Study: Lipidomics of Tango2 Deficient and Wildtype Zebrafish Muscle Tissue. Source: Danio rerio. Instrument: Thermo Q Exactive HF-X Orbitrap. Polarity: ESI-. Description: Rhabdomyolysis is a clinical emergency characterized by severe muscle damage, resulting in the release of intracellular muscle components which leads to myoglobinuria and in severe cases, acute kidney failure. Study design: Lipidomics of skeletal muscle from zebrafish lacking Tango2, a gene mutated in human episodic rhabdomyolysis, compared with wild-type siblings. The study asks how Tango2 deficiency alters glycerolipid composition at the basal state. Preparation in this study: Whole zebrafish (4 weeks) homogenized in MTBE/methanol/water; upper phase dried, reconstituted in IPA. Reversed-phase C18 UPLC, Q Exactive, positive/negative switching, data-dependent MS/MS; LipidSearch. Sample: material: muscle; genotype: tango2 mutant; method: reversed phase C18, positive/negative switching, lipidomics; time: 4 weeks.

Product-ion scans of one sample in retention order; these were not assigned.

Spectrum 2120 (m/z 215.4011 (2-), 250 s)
125.872; 100 | 157.863; 28 | 126.880; 8 | 194.987; 8 | 166.992; 5 | 170.871; 4 | 219.131; 3 | 182.859; 3 | 122.893; 3 | 128.995; 2

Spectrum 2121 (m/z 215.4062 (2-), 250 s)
125.872; 100 | 157.862; 28 | 194.988; 8 | 126.880; 7 | 166.993; 4 | 170.870; 4 | 122.893; 4 | 182.861; 3 | 128.995; 2 | 219.100; 2

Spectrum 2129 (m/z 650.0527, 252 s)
650.051; 100 | 213.015; 20 | 435.025; 10 | 436.032; 8 | 60.922; 6 | 446.333; 4 | 331.709; 4 | 60.917; 4

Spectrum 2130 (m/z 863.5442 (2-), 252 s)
215.070; 100 | 435.020; 17 | 649.042; 7 | 213.014; 6

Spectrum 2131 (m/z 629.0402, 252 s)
629.040; 100 | 421.761; 2 | 153.203; 2 | 251.916; 2 | 61.086; 1

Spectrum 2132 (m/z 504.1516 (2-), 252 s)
431.122; 100 | 125.872; 60 | 126.880; 23 | 157.863; 14 | 141.868; 11 | 219.326; 10 | 155.883; 10 | 168.891; 9 | 219.350; 9 | 127.870; 8

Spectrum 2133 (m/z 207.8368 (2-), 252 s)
127.869; 100 | 125.872; 51 | 162.839; 41 | 163.846; 40 | 159.859; 25 | 157.862; 15 | 207.838; 5 | 219.318; 4 | 163.986; 3 | 162.982; 2

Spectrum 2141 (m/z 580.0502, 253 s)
580.050; 100 | 367.036; 8 | 560.045; 3 | 559.038; 2 | 491.044; 1 | 488.390; 1 | 83.968; 1 | 454.684; 1 | 51.923; 1 | 95.940; 1

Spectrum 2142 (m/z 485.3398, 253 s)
288.293; 100 | 158.846; 22 | 219.128; 17 | 196.038; 13 | 96.959; 9 | 485.346; 7 | 140.012; 4 | 196.811; 3 | 118.934; 3

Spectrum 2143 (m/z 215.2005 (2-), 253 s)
125.872; 100 | 157.863; 29 | 194.987; 10 | 126.880; 8 | 166.992; 7 | 182.859; 5 | 219.121; 4 | 122.893; 4 | 170.870; 4 | 159.042; 3

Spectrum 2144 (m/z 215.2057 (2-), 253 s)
125.872; 100 | 157.863; 25 | 194.988; 10 | 126.880; 7 | 166.992; 5 | 122.894; 4 | 182.860; 4 | 170.870; 4 | 219.113; 3 | 195.007; 3

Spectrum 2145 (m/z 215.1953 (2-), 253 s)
125.872; 100 | 157.863; 30 | 194.988; 12 | 166.993; 8 | 126.880; 8 | 182.860; 6 | 219.108; 5 | 122.894; 5 | 170.871; 4 | 159.043; 4

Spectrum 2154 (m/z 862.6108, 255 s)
213.015; 100 | 301.704; 65

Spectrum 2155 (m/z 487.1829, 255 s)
160.842; 100 | 259.107; 41 | 73.040; 31 | 487.183; 31 | 158.846; 7 | 173.058; 5 | 60.922; 5 | 85.040; 4 | 158.950; 3 | 453.105; 3

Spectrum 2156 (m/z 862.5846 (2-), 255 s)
213.014; 100 | 435.024; 27 | 367.018; 20 | 347.012; 13 | 387.024; 10 | 193.008; 9 | 434.028; 9 | 580.051; 6 | 650.057; 5 | 405.015; 5

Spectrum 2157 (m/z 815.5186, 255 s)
60.919; 100 | 815.519; 68 | 301.218; 58 | 701.631; 49 | 656.174; 39 | 762.421; 37 | 611.402; 37 | 751.535; 34 | 737.968; 34

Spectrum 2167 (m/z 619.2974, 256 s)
619.298; 100 | 351.174; 57 | 78.958; 48 | 267.117; 16 | 60.924; 14 | 205.161; 10 | 503.514; 5

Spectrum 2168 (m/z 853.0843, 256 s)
215.793; 100 | 853.087; 47 | 257.744; 10 | 113.946; 9 | 372.959; 9 | 669.251; 9 | 162.041; 8

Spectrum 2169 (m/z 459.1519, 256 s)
245.091; 100 | 459.155; 31 | 215.774; 15 | 215.800; 5 | 160.842; 5 | 418.997; 2

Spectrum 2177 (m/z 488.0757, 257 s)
160.842; 100 | 488.076; 23 | 125.872; 3 | 453.106; 3 | 259.106; 2

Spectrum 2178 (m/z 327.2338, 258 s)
327.232; 100 | 283.243; 45 | 59.013; 29 | 307.002; 26 | 229.197; 10 | 286.990; 10 | 60.922; 6 | 135.116; 5 | 116.927; 4 | 249.185; 4

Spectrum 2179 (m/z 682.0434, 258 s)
453.033; 100 | 682.044; 56 | 213.014; 34 | 215.982; 23 | 216.009; 23 | 143.011; 18 | 650.049; 12 | 301.703; 9 | 239.012; 7 | 274.102; 5

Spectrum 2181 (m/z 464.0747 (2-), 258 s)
160.842; 100 | 215.749; 24 | 464.077; 22 | 162.839; 12 | 60.764; 4 | 78.958; 4 | 429.107; 4 | 301.660; 3 | 126.880; 3 | 60.767; 2

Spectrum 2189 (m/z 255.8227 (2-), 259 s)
219.845; 100

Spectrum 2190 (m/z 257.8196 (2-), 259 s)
221.842; 100 | 219.845; 46 | 215.582; 4 | 257.820; 3

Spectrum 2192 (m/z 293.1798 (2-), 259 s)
293.180; 100 | 96.959; 49 | 272.997; 4 | 252.988; 4 | 60.922; 2 | 162.838; 1 | 244.984; 1 | 242.986; 1

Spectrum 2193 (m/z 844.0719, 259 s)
60.918; 100 | 702.130; 83 | 312.181; 52 | 154.001; 47 | 314.177; 44

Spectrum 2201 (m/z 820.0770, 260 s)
215.555; 100 | 820.075; 59 | 60.798; 20 | 395.350; 8 | 108.680; 8 | 85.622; 8 | 231.514; 8 | 57.933; 7 | 155.360; 7 | 77.177; 7

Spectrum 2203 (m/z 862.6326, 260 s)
213.015; 100 | 129.016; 41 | 159.842; 37 | 266.108; 37 | 386.096; 37 | 82.949; 34

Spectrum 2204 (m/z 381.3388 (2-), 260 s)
381.338; 100 | 216.434; 19 | 96.959; 14 | 208.074; 9 | 340.987; 8 | 154.053; 6 | 360.997; 6 | 240.065; 6 | 126.880; 5 | 60.696; 4

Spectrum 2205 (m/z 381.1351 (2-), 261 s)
381.137; 100 | 216.425; 27 | 96.959; 14 | 340.980; 14 | 208.076; 12 | 240.065; 11 | 154.053; 10 | 361.002; 10 | 320.996; 5 | 126.880; 5

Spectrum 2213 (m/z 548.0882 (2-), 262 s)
219.846; 100 | 215.967; 60 | 60.743; 11 | 461.934; 7 | 146.486; 7 | 213.997; 6 | 237.766; 6 | 223.569; 5 | 311.009; 5 | 57.484; 5

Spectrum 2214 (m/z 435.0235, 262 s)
435.023; 100 | 347.012; 3 | 415.022; 3 | 219.124; 3 | 327.006; 2 | 367.016; 1 | 374.988; 1 | 80.003; 1 | 395.013; 1 | 302.885; 1

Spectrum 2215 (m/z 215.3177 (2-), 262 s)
125.872; 100 | 157.863; 29 | 194.987; 7 | 126.880; 7 | 182.860; 4 | 122.893; 4 | 170.870; 4 | 166.992; 4 | 186.899; 2 | 128.996; 2

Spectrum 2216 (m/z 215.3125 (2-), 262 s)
125.872; 100 | 157.863; 26 | 194.987; 9 | 126.880; 8 | 166.992; 5 | 182.858; 4 | 122.893; 4 | 170.870; 4 | 60.927; 2 | 128.995; 2

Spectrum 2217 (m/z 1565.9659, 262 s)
301.710; 100 | 710.695; 88 | 710.839; 82 | 557.226; 45 | 561.472; 40 | 158.700; 40 | 383.389; 40

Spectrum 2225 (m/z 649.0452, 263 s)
649.046; 100 | 435.024; 20 | 213.015; 4 | 387.023; 3 | 629.042; 3 | 367.022; 2 | 580.047; 2 | 347.012; 2 | 60.922; 2 | 60.916; 1

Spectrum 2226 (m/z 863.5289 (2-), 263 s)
215.065; 100 | 435.021; 15 | 367.016; 9 | 649.048; 8 | 1194.795; 8 | 308.433; 7 | 820.635; 7

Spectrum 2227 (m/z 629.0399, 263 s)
629.040; 100 | 219.018; 5 | 219.044; 3 | 609.038; 2 | 251.253; 2 | 383.789; 2 | 493.181; 2 | 522.716; 2

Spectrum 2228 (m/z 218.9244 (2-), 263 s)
160.842; 100 | 174.989; 41 | 201.834; 26 | 129.867; 24 | 178.992; 21 | 198.999; 18 | 198.982; 16 | 184.876; 14 | 170.987; 13 | 175.037; 11

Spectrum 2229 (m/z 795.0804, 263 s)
795.075; 100 | 60.921; 45 | 657.340; 30 | 137.168; 27 | 213.016; 27 | 95.971; 26 | 256.929; 26 | 303.776; 26 | 291.959; 24

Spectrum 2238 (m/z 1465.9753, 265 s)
219.119; 100 | 1335.781; 31 | 161.932; 28 | 735.260; 28 | 179.229; 28 | 183.133; 27

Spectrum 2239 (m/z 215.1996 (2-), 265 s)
125.872; 100 | 157.863; 28 | 194.988; 9 | 126.880; 9 | 166.992; 6 | 170.871; 5 | 182.858; 4 | 122.894; 3 | 219.116; 3 | 195.008; 3

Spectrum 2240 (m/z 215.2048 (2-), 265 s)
125.872; 100 | 157.863; 27 | 194.987; 8 | 126.880; 7 | 166.992; 5 | 182.859; 4 | 122.893; 4 | 219.116; 3 | 170.870; 3 | 195.006; 2

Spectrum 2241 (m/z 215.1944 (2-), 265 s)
125.872; 100 | 157.863; 27 | 194.987; 9 | 126.880; 8 | 166.992; 5 | 182.860; 4 | 219.121; 4 | 122.893; 4 | 186.898; 3 | 170.871; 3

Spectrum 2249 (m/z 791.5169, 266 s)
277.218; 100 | 791.514; 50 | 513.291; 12 | 96.959; 7 | 301.701; 6

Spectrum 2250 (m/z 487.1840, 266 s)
259.107; 100 | 73.040; 72 | 487.185; 54 | 160.841; 52 | 60.924; 10 | 173.058; 8 | 301.710; 8 | 158.847; 6 | 85.040; 4 | 407.003; 4

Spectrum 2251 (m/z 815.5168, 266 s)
815.519; 100 | 301.219; 56 | 219.038; 36 | 219.013; 28 | 254.724; 19 | 257.230; 17 | 96.097; 16 | 693.192; 16 | 64.061; 15 | 156.901; 15

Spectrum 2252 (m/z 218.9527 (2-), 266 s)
160.842; 100 | 174.990; 36 | 201.835; 27 | 129.867; 25 | 198.999; 24 | 198.981; 16 | 178.992; 16 | 170.987; 14 | 190.992; 13 | 184.876; 13

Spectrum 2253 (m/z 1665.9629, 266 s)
712.136; 100 | 301.713; 76 | 265.034; 40 | 336.916; 35

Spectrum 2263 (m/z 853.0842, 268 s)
215.787; 100 | 853.086; 39 | 213.014; 10 | 444.471; 10 | 610.302; 10 | 151.860; 9 | 245.901; 9

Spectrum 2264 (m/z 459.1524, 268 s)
245.091; 100 | 459.151; 34 | 216.122; 14 | 216.148; 5 | 301.707; 3 | 128.877; 2

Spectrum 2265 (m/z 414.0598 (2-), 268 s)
160.842; 100 | 414.065; 25 | 216.109; 8 | 216.136; 5 | 60.723; 3

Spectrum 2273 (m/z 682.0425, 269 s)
453.034; 100 | 682.043; 48 | 213.015; 36 | 216.006; 20 | 215.980; 19 | 143.011; 19 | 650.055; 11 | 301.703; 7 | 229.010; 7 | 160.842; 5

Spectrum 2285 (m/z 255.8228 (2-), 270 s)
219.845; 100

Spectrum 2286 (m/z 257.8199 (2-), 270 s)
221.843; 100 | 219.846; 46 | 215.822; 4 | 257.819; 3

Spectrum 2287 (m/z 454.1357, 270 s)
381.107; 100 | 125.872; 47 | 126.880; 16 | 141.868; 10 | 157.863; 10 | 168.891; 8 | 155.883; 7 | 454.138; 4 | 162.839; 3 | 197.894; 2

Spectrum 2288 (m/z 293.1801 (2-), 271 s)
293.180; 100 | 96.959; 53 | 252.989; 4 | 272.997; 3 | 60.923; 2 | 301.708; 2 | 264.989; 1 | 233.003; 1 | 216.990; 1

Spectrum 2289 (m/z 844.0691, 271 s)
60.918; 100 | 701.629; 96 | 133.928; 48 | 242.179; 43

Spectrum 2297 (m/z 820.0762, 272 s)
216.106; 100 | 820.081; 88 | 216.132; 23 | 567.110; 16 | 349.340; 13 | 204.756; 12 | 165.997; 12 | 70.102; 10

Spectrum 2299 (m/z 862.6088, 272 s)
213.015; 100 | 702.210; 81 | 60.924; 77 | 421.106; 48 | 344.040; 47 | 761.197; 47 | 682.053; 42 | 674.485; 41

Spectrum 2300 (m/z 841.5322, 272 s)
841.530; 100 | 711.897; 34 | 406.267; 31 | 444.221; 26

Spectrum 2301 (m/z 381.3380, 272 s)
381.338; 100 | 126.880; 67 | 125.872; 22 | 96.959; 11 | 340.981; 8 | 208.075; 8 | 154.053; 7 | 240.066; 6 | 157.862; 4 | 360.995; 3

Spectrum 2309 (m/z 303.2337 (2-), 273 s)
303.233; 100 | 215.588; 44 | 259.244; 12 | 59.013; 11 | 262.994; 10 | 60.791; 8 | 282.977; 7 | 216.990; 7 | 125.873; 7 | 283.006; 6

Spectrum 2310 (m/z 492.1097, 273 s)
220.853; 100 | 383.104; 79 | 456.134; 72 | 164.836; 48 | 381.105; 44 | 127.870; 33 | 162.839; 30 | 125.872; 26 | 295.266; 25 | 202.887; 19

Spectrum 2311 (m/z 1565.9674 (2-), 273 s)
216.436; 100 | 301.701; 19 | 741.847; 14 | 979.138; 11 | 254.226; 11 | 210.057; 10

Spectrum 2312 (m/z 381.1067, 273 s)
381.108; 100 | 126.880; 65 | 125.873; 21 | 96.959; 8 | 340.981; 7 | 208.076; 7 | 360.996; 5 | 154.053; 5 | 219.059; 5 | 240.065; 5

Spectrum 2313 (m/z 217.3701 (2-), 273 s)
127.869; 100 | 159.859; 28 | 172.993; 19 | 145.026; 11 | 181.897; 7 | 128.878; 5 | 158.847; 4 | 197.003; 4 | 172.868; 4 | 126.873; 4

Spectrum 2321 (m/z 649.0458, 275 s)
649.046; 100 | 435.023; 18 | 629.037; 3 | 60.921; 3 | 347.014; 3 | 580.045; 2 | 367.022; 2 | 213.015; 2 | 436.030; 2 | 190.064; 2

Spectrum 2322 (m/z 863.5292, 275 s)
215.081; 100 | 215.054; 69 | 213.014; 23 | 60.926; 20 | 353.050; 13 | 60.929; 13 | 378.016; 11

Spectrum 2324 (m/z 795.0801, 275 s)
795.082; 100 | 747.414; 38 | 775.947; 36 | 310.886; 35 | 118.843; 31 | 456.893; 29 | 163.176; 28 | 121.873; 27 | 113.970; 26

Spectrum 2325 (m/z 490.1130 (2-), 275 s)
381.106; 100 | 162.839; 71 | 215.590; 66 | 125.873; 34 | 160.842; 24 | 454.137; 14 | 126.880; 13 | 60.790; 12 | 431.101; 10 | 168.890; 9

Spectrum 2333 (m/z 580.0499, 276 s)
580.050; 100 | 367.035; 9 | 215.966; 9 | 560.040; 2 | 559.039; 2 | 491.049; 1 | 540.039; 1 | 306.936; 1 | 76.983; 1

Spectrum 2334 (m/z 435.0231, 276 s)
435.023; 100 | 327.006; 2 | 347.012; 2 | 219.118; 2 | 415.016; 2 | 395.009; 1 | 374.992; 1 | 306.999; 1 | 380.842; 1 | 220.861; 1

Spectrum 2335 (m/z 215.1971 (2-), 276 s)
125.872; 100 | 157.863; 26 | 194.988; 11 | 126.880; 7 | 166.993; 6 | 182.858; 5 | 170.871; 5 | 128.995; 4 | 122.893; 3 | 159.043; 3

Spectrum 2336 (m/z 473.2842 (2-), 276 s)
473.284; 100 | 219.132; 14 | 125.872; 11 | 149.097; 8 | 429.105; 7 | 311.200; 6 | 205.160; 6 | 219.847; 5 | 60.569; 4 | 323.204; 4

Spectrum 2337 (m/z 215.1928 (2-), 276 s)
125.872; 100 | 157.863; 25 | 194.987; 13 | 126.880; 8 | 166.993; 6 | 170.871; 5 | 182.859; 4 | 122.894; 4 | 219.124; 3 | 159.042; 3

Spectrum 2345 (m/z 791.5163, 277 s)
277.218; 100 | 791.515; 95 | 513.288; 11 | 96.959; 5 | 631.359; 3

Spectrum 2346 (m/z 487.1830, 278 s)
259.107; 100 | 73.040; 77 | 487.184; 58 | 414.167; 23 | 160.842; 12 | 173.058; 11 | 125.873; 11 | 85.040; 9 | 126.880; 7 | 466.999; 6

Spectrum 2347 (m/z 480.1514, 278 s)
407.122; 100 | 125.872; 52 | 283.265; 21 | 126.880; 18 | 157.862; 11 | 141.867; 11 | 168.892; 10 | 60.930; 7 | 461.006; 5 | 60.927; 5

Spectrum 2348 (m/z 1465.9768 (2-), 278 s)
219.505; 100 | 1305.993; 37 | 756.786; 27 | 107.186; 24

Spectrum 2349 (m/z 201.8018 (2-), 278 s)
164.836; 100 | 201.802; 81 | 166.833; 32 | 219.846; 5 | 159.893; 4 | 141.868; 4

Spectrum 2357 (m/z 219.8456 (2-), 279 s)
219.845; 100 | 160.842; 11 | 129.867; 2 | 202.887; 2 | 201.835; 2 | 216.137; 2 | 184.876; 2 | 201.880; 1 | 161.857; 1 | 237.856; 1

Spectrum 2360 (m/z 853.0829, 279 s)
853.087; 100 | 60.920; 43 | 702.570; 30 | 213.015; 25 | 702.439; 24 | 318.734; 22 | 63.004; 21 | 75.051; 18

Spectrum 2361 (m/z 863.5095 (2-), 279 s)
213.015; 100 | 60.919; 82 | 702.591; 78 | 522.346; 40 | 60.922; 39 | 131.993; 38 | 132.752; 36 | 367.809; 36 | 78.911; 36 | 97.891; 34

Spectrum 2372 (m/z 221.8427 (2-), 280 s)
221.843; 100 | 162.839; 17 | 176.837; 2 | 203.832; 2 | 216.003; 2 | 215.977; 1 | 204.884; 1 | 186.873; 1 | 60.739; 1 | 219.845; 1

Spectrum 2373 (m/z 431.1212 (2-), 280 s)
231.075; 100 | 199.037; 65 | 173.058; 41 | 215.978; 31 | 431.115; 22 | 411.005; 16 | 128.878; 9 | 390.987; 9 | 370.991; 6 | 60.739; 6

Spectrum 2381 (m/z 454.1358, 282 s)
381.107; 100 | 125.872; 40 | 126.880; 18 | 157.863; 10 | 141.868; 8 | 168.891; 7 | 155.883; 6 | 454.138; 5 | 159.878; 2

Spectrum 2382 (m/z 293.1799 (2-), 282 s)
293.180; 100 | 96.959; 48 | 215.063; 10 | 272.997; 4 | 252.990; 3 | 60.927; 2 | 215.038; 2 | 92.995; 1 | 244.984; 1

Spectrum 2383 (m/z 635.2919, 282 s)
635.292; 100 | 78.958; 22 | 367.168; 21 | 219.106; 14 | 90.947; 3 | 396.135; 3

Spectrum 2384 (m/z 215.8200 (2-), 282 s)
125.873; 100 | 157.863; 27 | 126.881; 8 | 218.170; 3 | 170.871; 3 | 61.987; 3 | 218.196; 2 | 194.988; 2

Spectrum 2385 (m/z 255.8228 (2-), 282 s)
219.845; 100

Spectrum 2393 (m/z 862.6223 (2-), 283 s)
60.923; 100 | 213.015; 77 | 575.644; 42 | 588.267; 37 | 657.086; 37 | 277.212; 37 | 348.853; 37 | 141.435; 34 | 296.803; 33 | 113.890; 32

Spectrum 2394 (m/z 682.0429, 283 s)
453.034; 100 | 682.045; 46 | 213.014; 34 | 143.011; 16 | 60.924; 8 | 650.061; 8 | 523.615; 4 | 383.030; 4 | 346.830; 4 | 95.977; 4

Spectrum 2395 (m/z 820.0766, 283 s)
215.450; 100 | 820.072; 57 | 60.816; 14 | 136.330; 8 | 193.282; 8 | 75.551; 8 | 112.528; 7

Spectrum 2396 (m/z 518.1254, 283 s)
409.119; 100 | 216.197; 64 | 407.123; 50 | 127.869; 40 | 125.873; 24 | 482.151; 13 | 216.172; 12 | 157.880; 11 | 162.838; 11 | 143.865; 9

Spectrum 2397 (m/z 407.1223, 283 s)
407.122; 100 | 126.880; 55 | 125.872; 22 | 216.179; 12 | 157.862; 4 | 367.018; 3 | 281.249; 3 | 347.012; 3 | 326.992; 2 | 386.994; 2

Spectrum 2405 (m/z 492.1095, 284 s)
162.839; 100 | 383.104; 66 | 220.853; 52 | 456.134; 40 | 381.107; 37 | 127.870; 25 | 125.873; 14 | 182.933; 12 | 375.160; 11 | 202.887; 10

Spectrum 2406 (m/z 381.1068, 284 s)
381.102; 100 | 126.880; 59 | 125.872; 22 | 96.959; 5 | 340.982; 4 | 208.075; 4 | 157.861; 3 | 255.230; 2 | 240.063; 2 | 301.702; 2

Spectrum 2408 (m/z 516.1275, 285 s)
407.122; 100 | 125.873; 41 | 219.116; 23 | 126.881; 13 | 480.151; 12 | 141.868; 11 | 157.863; 7 | 168.891; 6 | 160.842; 6 | 155.883; 6
